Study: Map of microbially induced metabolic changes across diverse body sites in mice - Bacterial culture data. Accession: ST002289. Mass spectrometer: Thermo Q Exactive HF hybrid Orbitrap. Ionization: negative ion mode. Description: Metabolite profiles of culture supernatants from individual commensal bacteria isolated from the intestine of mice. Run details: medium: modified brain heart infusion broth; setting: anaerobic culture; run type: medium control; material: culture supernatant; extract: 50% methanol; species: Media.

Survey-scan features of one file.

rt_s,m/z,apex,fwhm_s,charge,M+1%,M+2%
237,214.934,1.4e4,16,-,-,-
237,246.064,1.2e4,8,-,-,-
238,192.033,9.3e4,6,-,-,-
238,276.053,3.9e4,6,-,-,-
238,160.841,2.4e4,52,-,-,-
238,242.854,1.5e4,9,-,-,-
238,216.821,1.5e4,19,-,-,-
238,236.894,1.3e4,9,-,-,-
238,187.072,9.1e4,9,1,5,-
238,265.147,7.9e4,4,1,12,-
238,222.810,6.7e4,8,-,-,-
238,184.072,5.5e4,7,-,-,-
238,216.087,4.0e4,7,-,-,-
238,201.087,2.8e4,15,-,-,-
238,238.032,2.5e4,7,-,-,-
238,201.037,2.3e4,23,-,-,-
238,264.086,1.4e4,5,-,-,-
238,150.048,1.3e4,12,-,-,-
238,229.118,1.3e4,11,-,-,-
239,113.035,7.2e4,8,-,-,-
239,157.871,3.3e4,4,-,-,-
239,143.046,3.0e4,8,-,-,-
239,267.856,2.5e4,5,-,-,-
239,299.918,1.3e4,59,-,-,-
240,249.807,4.4e4,8,-,-,-
240,184.061,2.5e4,7,-,-,-
240,146.982,2.0e4,18,-,-,-
240,93.009,1.2e4,7,-,-,-
241,146.045,4.5e4,7,-,-,-
241,292.081,2.9e4,6,-,-,-
241,89.040,2.4e4,13,-,-,-
241,247.108,1.8e4,8,-,-,-
241,285.063,1.3e4,8,-,-,-
241,100.926,5.4e4,17,-,-,-
241,244.849,2.4e4,5,-,-,-
241,248.059,2.3e4,5,-,-,-
241,246.846,2.2e4,5,-,-,-
241,108.935,2.2e4,135,-,-,-
241,477.102,1.8e4,7,-,-,-
241,102.056,1.7e4,5,-,-,-
241,310.095,1.5e4,7,-,-,-
241,145.061,1.4e4,6,-,-,-
241,255.821,1.3e4,9,-,-,-
241,101.924,1.2e4,43,-,-,-
242,274.118,1.2e5,8,1,15,-
242,387.164,5.7e4,9,1,20,-
242,320.124,1.6e4,7,-,-,-
242,257.818,1.5e4,7,-,-,-
242,334.103,1.2e4,7,-,-,-
243,257.113,3.6e4,6,-,-,-
243,219.076,2.5e4,8,-,-,-
244,183.040,3.5e4,6,-,-,-
244,162.838,2.0e4,52,-,-,-
244,292.092,1.7e4,4,-,-,-
244,275.064,1.6e4,6,-,-,-
244,352.150,1.5e4,12,-,-,-
244,387.139,2.8e4,6,-,-,-
245,227.103,1.1e5,6,1,11,-
245,157.871,4.0e4,12,-,-,-
245,107.025,3.6e4,10,-,-,-
245,244.081,2.9e4,6,-,-,-
245,157.870,2.8e4,11,-,-,-
245,314.171,1.3e4,6,-,-,-
246,157.050,1.5e4,9,-,-,-
246,121.051,1.4e4,5,-,-,-
246,287.745,1.2e4,11,-,-,-
246,241.822,1.2e5,13,-,-,-
246,243.819,7.5e4,13,-,-,-
246,136.862,1.5e4,11,-,-,-
247,321.063,5.2e4,7,1,16,-
247,266.826,2.9e4,3,-,-,-
248,212.038,7.2e4,5,-,-,-
248,82.954,3.4e4,3,-,-,-
248,188.055,1.7e4,14,-,-,-
248,439.218,1.5e4,11,-,-,-
248,439.254,1.2e4,8,-,-,-
248,224.802,1.1e5,26,-,-,-
248,226.829,1.0e5,7,-,-,-
248,318.736,1.0e5,11,-,-,-
248,249.807,6.1e4,9,-,-,-
248,421.144,5.9e4,7,-,-,-
248,222.076,5.0e4,5,-,-,-
248,311.097,4.3e4,17,-,-,-
248,198.022,3.4e4,6,-,-,-
248,168.066,3.3e4,6,-,-,-
248,182.990,2.3e4,6,-,-,-
248,89.040,2.3e4,5,-,-,-
248,309.173,1.9e4,7,-,-,-
248,482.113,1.8e4,8,-,-,-
248,309.069,1.6e4,7,-,-,-
248,214.934,1.5e4,15,-,-,-
248,100.952,1.4e4,5,-,-,-
248,227.829,1.3e4,5,-,-,-
249,132.900,5.9e4,13,-,-,-
249,137.891,3.3e4,16,-,-,-
249,402.139,2.2e4,5,-,-,-
250,345.119,1.5e4,8,-,-,-
250,377.155,1.3e4,4,-,-,-
250,295.065,1.0e5,7,1,11,-
250,293.178,3.3e4,6,-,-,-
250,197.092,2.9e4,5,-,-,-
250,241.972,2.9e4,33,-,-,-
250,179.100,2.3e4,4,-,-,-
250,230.066,2.2e4,4,-,-,-
250,72.017,2.1e4,14,-,-,-
250,182.009,1.7e4,6,-,-,-
250,201.876,1.4e4,8,-,-,-
250,224.998,1.4e4,11,-,-,-
250,422.148,1.2e4,6,-,-,-
251,255.071,1.1e5,15,1,11,-
251,299.113,4.4e4,6,-,-,-
251,114.934,4.3e4,106,-,-,-
251,213.087,4.1e4,6,-,-,-
251,314.113,4.0e4,5,-,-,-
251,136.892,2.9e4,14,-,-,-
251,226.799,2.6e4,13,-,-,-
251,215.103,2.0e4,6,-,-,-
251,100.914,2.0e4,28,-,-,-
251,275.077,1.2e4,4,-,-,-
251,85.999,4.0e4,19,-,-,-
251,412.171,3.6e4,7,1,26,-
251,341.893,3.2e4,19,-,-,-
251,301.068,1.8e4,10,-,-,-
251,329.006,1.4e4,6,-,-,-
251,329.107,1.2e4,14,-,-,-
252,85.029,1.0e5,13,-,-,-
252,191.049,9.7e4,5,-,-,-
252,265.146,7.7e4,6,1,12,-
252,253.043,6.9e4,7,-,-,-
252,328.186,4.1e4,6,-,-,-
252,390.178,3.9e4,9,-,-,-
252,284.980,2.5e4,8,-,-,-
252,179.883,2.5e4,12,-,-,-
252,179.879,2.3e4,11,-,-,-
252,412.029,1.7e4,12,-,-,-
252,392.175,1.3e4,10,-,-,-
252,167.836,1.2e4,19,-,-,-
253,148.043,6.3e4,6,-,-,-
253,125.024,5.0e4,19,-,-,-
253,371.111,4.7e4,4,-,-,-
253,424.029,4.7e4,11,-,-,-
253,151.060,4.6e4,10,-,-,-
253,97.029,1.8e4,13,-,-,-
253,508.249,1.7e4,6,-,-,-
253,392.981,1.6e4,11,-,-,-
253,307.970,1.5e4,12,-,-,-
253,445.209,1.4e4,6,-,-,-
253,236.894,1.2e4,14,-,-,-
253,136.862,1.2e4,11,-,-,-
253,208.851,1.2e4,8,-,-,-
253,491.150,1.2e4,6,-,-,-
253,238.038,8.5e4,8,-,-,-
253,266.826,6.1e4,6,-,-,-
253,121.913,2.3e4,11,-,-,-
253,201.051,2.1e4,8,-,-,-
253,230.085,1.9e4,7,-,-,-
253,418.083,1.4e4,4,-,-,-
253,395.117,1.4e4,8,-,-,-
253,243.014,1.4e4,7,-,-,-
253,379.134,1.3e4,12,-,-,-
253,247.042,1.2e4,13,-,-,-
253,406.053,1.2e4,10,-,-,-
254,263.016,7.8e4,8,-,-,-
254,319.982,6.9e4,13,-,-,-
254,293.048,6.3e4,9,1,14,-
254,274.857,5.4e4,8,-,-,-
254,273.977,5.1e4,14,-,-,-
254,203.905,4.8e4,11,-,-,-
254,349.932,3.6e4,8,-,-,-
254,326.926,3.5e4,11,-,-,-
254,229.860,3.4e4,5,-,-,-
254,141.066,3.3e4,7,-,-,-
254,206.854,3.2e4,10,-,-,-
254,339.896,3.0e4,18,-,-,-
254,238.020,2.9e4,4,-,-,-
254,197.066,2.7e4,12,-,-,-
254,239.996,2.6e4,7,-,-,-
254,279.980,2.4e4,13,-,-,-
254,271.091,2.3e4,11,-,-,-
254,343.081,2.1e4,9,-,-,-
254,207.038,2.0e4,7,-,-,-
254,385.908,1.9e4,9,-,-,-
254,291.097,1.9e4,6,-,-,-
254,292.054,1.8e4,7,-,-,-
254,388.123,1.8e4,7,-,-,-
254,120.038,1.6e4,13,-,-,-
254,424.162,1.5e4,6,-,-,-
254,292.859,1.5e4,11,-,-,-
254,335.997,1.4e4,13,-,-,-
254,125.963,1.4e4,9,-,-,-
254,262.833,1.3e4,10,-,-,-
254,230.951,1.2e4,24,-,-,-
254,115.039,1.2e4,14,-,-,-
254,107.035,1.2e4,13,-,-,-
254,248.858,1.2e4,7,-,-,-
254,364.069,1.2e4,5,-,-,-
255,305.086,1.1e5,8,-,-,-
255,155.906,7.3e4,14,-,-,-
255,313.868,6.7e4,7,-,-,-
255,388.186,6.5e4,7,1,24,-
255,162.048,6.4e4,13,-,-,-
255,341.063,5.9e4,7,-,-,-
255,186.903,5.8e4,11,-,-,-
255,290.862,5.7e4,11,-,-,-
255,259.900,2.7e4,4,-,-,-
255,287.087,2.7e4,8,-,-,-
255,424.147,2.1e4,4,-,-,-
255,91.028,2.1e4,42,-,-,-
255,411.223,1.8e4,7,-,-,-
255,399.169,1.8e4,4,-,-,-
255,260.113,1.8e4,6,-,-,-
255,343.060,1.8e4,8,-,-,-
255,183.847,1.8e4,15,-,-,-
255,285.839,1.7e4,7,-,-,-
255,200.880,1.6e4,12,-,-,-
255,324.839,1.5e4,8,-,-,-
255,282.082,1.4e4,13,-,-,-
255,408.914,1.3e4,4,-,-,-
255,376.163,8.4e4,8,1,16,30
255,142.913,3.7e4,11,-,-,-
255,208.060,3.6e4,8,-,-,-
255,308.097,3.4e4,19,-,-,-
255,301.103,2.9e4,6,-,-,-
255,305.916,2.9e4,18,-,-,-
255,332.004,2.8e4,14,-,-,-
255,251.851,2.3e4,11,-,-,-
255,425.202,2.0e4,10,-,-,-
255,393.186,1.9e4,7,-,-,-
255,468.098,1.8e4,6,-,-,-
255,159.915,1.5e4,10,-,-,-
255,362.902,1.3e4,14,-,-,-
256,117.928,1.0e5,106,1,8,10
256,303.919,4.9e4,17,-,-,-
256,334.998,4.6e4,12,1,27,-
256,311.108,4.3e4,6,-,-,-
256,390.102,3.4e4,8,-,-,-
256,390.868,2.7e4,22,-,-,-
256,313.175,2.3e4,7,-,-,-
256,213.123,2.1e4,11,-,-,-
256,277.972,2.1e4,14,-,-,-
256,172.946,1.8e4,42,-,-,-
256,301.833,1.7e4,7,-,-,-
256,440.111,1.7e4,9,-,-,-
256,126.952,1.7e4,6,-,-,-
256,132.038,1.5e4,11,-,-,-
256,224.936,1.3e4,73,-,-,-
256,172.985,1.3e4,29,-,-,-
256,408.173,1.2e4,7,-,-,-
256,118.924,8.7e4,26,-,-,-
256,88.040,6.4e4,6,-,-,-
256,131.046,4.7e4,5,-,-,-
256,335.001,4.0e4,13,1,31,-
256,95.013,3.9e4,13,-,-,-
256,225.913,3.5e4,31,-,-,-
256,144.959,3.1e4,31,-,-,-
256,520.249,2.7e4,8,-,-,-
256,136.862,1.6e4,13,-,-,-
257,139.039,2.2e4,5,-,-,-
257,183.029,2.0e4,6,-,-,-
257,83.930,1.8e4,10,-,-,-
257,207.050,1.6e4,10,-,-,-
257,350.108,1.6e4,14,-,-,-
257,124.954,1.5e4,20,-,-,-
257,98.949,1.3e4,21,-,-,-
258,309.118,6.7e4,8,1,12,-
258,366.107,5.2e4,13,1,18,62
258,168.989,3.9e4,3,-,-,-
258,155.951,3.7e4,31,-,-,-
258,212.978,3.2e4,3,-,-,-
258,212.055,2.0e4,8,-,-,-
258,95.050,1.3e4,4,-,-,-
258,374.129,1.3e4,45,-,-,-
258,451.078,1.2e4,5,-,-,-
258,128.959,1.0e5,42,-,-,-
258,229.951,9.4e4,31,-,-,-
258,102.956,4.2e4,41,-,-,-
258,461.107,3.8e4,6,1,27,-
258,97.931,2.1e4,42,-,-,-
258,245.965,1.7e4,26,-,-,-
258,101.941,1.6e4,36,-,-,-
258,197.042,1.4e4,7,-,-,-
258,229.915,1.3e4,49,-,-,-
258,178.920,1.3e4,42,-,-,-
259,202.071,4.5e4,6,-,-,-
259,283.128,1.8e4,5,-,-,-
259,180.972,1.6e4,25,-,-,-
259,245.077,1.5e4,8,-,-,-
260,313.091,6.0e4,8,1,13,-
260,198.087,4.1e4,8,-,-,-
260,366.013,3.7e4,7,-,-,-
260,244.970,3.5e4,35,-,-,-
260,214.071,3.2e4,7,-,-,-
260,394.000,2.6e4,7,-,-,-
260,421.031,2.1e4,7,-,-,-
260,173.962,1.8e4,41,-,-,-
260,306.093,1.7e4,31,-,-,-
260,342.104,1.6e4,7,-,-,-
260,297.078,1.4e4,11,-,-,-
260,177.040,1.2e4,26,-,-,-
260,407.016,1.2e4,7,-,-,-
260,347.159,1.2e4,7,-,-,-
260,329.084,4.3e4,9,-,-,-
260,452.151,1.7e4,7,-,-,-
260,104.953,1.6e4,39,-,-,-
260,291.053,1.2e4,6,-,-,-
261,179.100,1.9e4,7,-,-,-
261,129.936,1.8e4,22,-,-,-
261,396.150,1.3e4,6,-,-,-
262,165.018,1.1e5,8,1,7,-
262,121.029,4.3e4,6,-,-,-
262,237.039,4.2e4,5,-,-,-
262,151.996,2.4e4,32,-,-,-
262,267.091,2.4e4,7,-,-,-
262,79.957,1.9e4,10,-,-,-
262,305.065,1.4e4,7,-,-,-
262,146.045,9.0e4,9,-,-,-
262,300.097,7.8e4,5,-,-,-
262,244.967,6.7e4,35,-,-,-
262,496.178,6.5e4,5,1,19,-
262,170.045,3.5e4,30,-,-,-
262,454.137,3.2e4,9,1,20,-
262,259.129,3.1e4,8,-,-,-
262,200.055,2.2e4,5,-,-,-
262,251.064,1.7e4,6,-,-,-
262,96.009,1.3e4,16,-,-,-
262,205.051,1.3e4,9,-,-,-
263,277.072,9.9e4,14,1,11,-
263,314.098,9.3e4,7,1,13,-
263,297.069,9.2e4,6,1,9,-
263,160.061,8.9e4,7,-,-,-
263,459.171,3.9e4,5,-,-,-
263,329.006,3.7e4,6,-,-,-
263,336.080,3.3e4,6,-,-,-
263,89.008,2.4e4,5,-,-,-
263,265.058,1.6e4,7,-,-,-
263,514.187,1.5e4,6,-,-,-
264,425.239,6.8e4,8,1,26,-
264,283.067,4.6e4,5,-,-,-
264,372.158,4.5e4,5,1,12,-
264,287.040,1.9e4,6,-,-,-
264,313.043,1.3e4,6,-,-,-
264,298.128,4.9e4,5,-,-,-
264,276.076,2.6e4,10,-,-,-
264,89.040,2.1e4,12,-,-,-
265,374.170,2.4e4,5,-,-,-
265,171.029,2.0e4,5,-,-,-
265,161.997,1.7e4,16,-,-,-
266,243.061,7.4e4,7,1,10,-
266,162.982,2.6e4,11,-,-,-
266,372.095,1.7e4,4,-,-,-
266,220.047,1.7e4,6,-,-,-
266,226.082,1.6e4,9,-,-,-
266,316.897,1.5e4,5,-,-,-
266,114.055,1.3e4,7,-,-,-
266,136.028,5.0e4,5,-,-,-
266,203.018,4.8e4,7,-,-,-
266,168.989,2.6e4,7,-,-,-
266,190.071,2.3e4,8,-,-,-
266,158.045,2.0e4,8,-,-,-
266,181.036,1.5e4,6,-,-,-
266,234.955,1.4e4,5,-,-,-
266,171.007,1.2e4,5,-,-,-
267,92.025,4.6e4,5,-,-,-
268,506.233,1.2e4,5,-,-,-
268,169.013,1.2e4,5,-,-,-
268,362.147,1.0e5,5,1,16,31
268,411.187,5.5e4,5,1,16,-
268,389.166,3.5e4,5,1,15,-
268,394.158,1.6e4,5,-,-,-
268,348.152,1.5e4,3,-,-,-
268,454.082,1.4e4,4,-,-,-
269,421.181,1.2e5,4,-,-,-
269,201.957,8.7e4,24,-,-,-
269,309.105,7.2e4,5,-,-,-
269,277.095,3.7e4,5,-,-,-
269,483.244,3.6e4,3,-,-,-
269,568.296,3.3e4,3,1,34,-
269,341.043,3.2e4,4,-,-,-
269,159.029,2.6e4,7,-,-,-
269,348.116,2.2e4,5,-,-,-
269,115.020,2.1e4,18,-,-,-
269,361.114,1.8e4,6,-,-,-
269,426.095,1.8e4,5,-,-,-
269,403.956,1.7e4,3,-,-,-
269,401.959,1.7e4,3,-,-,-
269,157.967,1.6e4,18,-,-,-
269,471.207,1.6e4,3,-,-,-
269,279.092,1.4e4,3,-,-,-
269,312.074,1.3e4,6,-,-,-
269,238.128,1.3e4,15,-,-,-
269,141.959,1.3e4,41,-,-,-
269,508.214,1.2e4,4,-,-,-
270,144.030,9.3e4,5,-,-,-
270,322.103,3.8e4,5,-,-,-
270,199.108,3.4e4,8,-,-,-
271,195.106,1.3e4,16,-,-,-
271,250.071,1.3e4,6,-,-,-
272,176.874,2.1e4,19,-,-,-
272,284.098,1.5e4,29,-,-,-
272,258.914,1.5e4,28,-,-,-
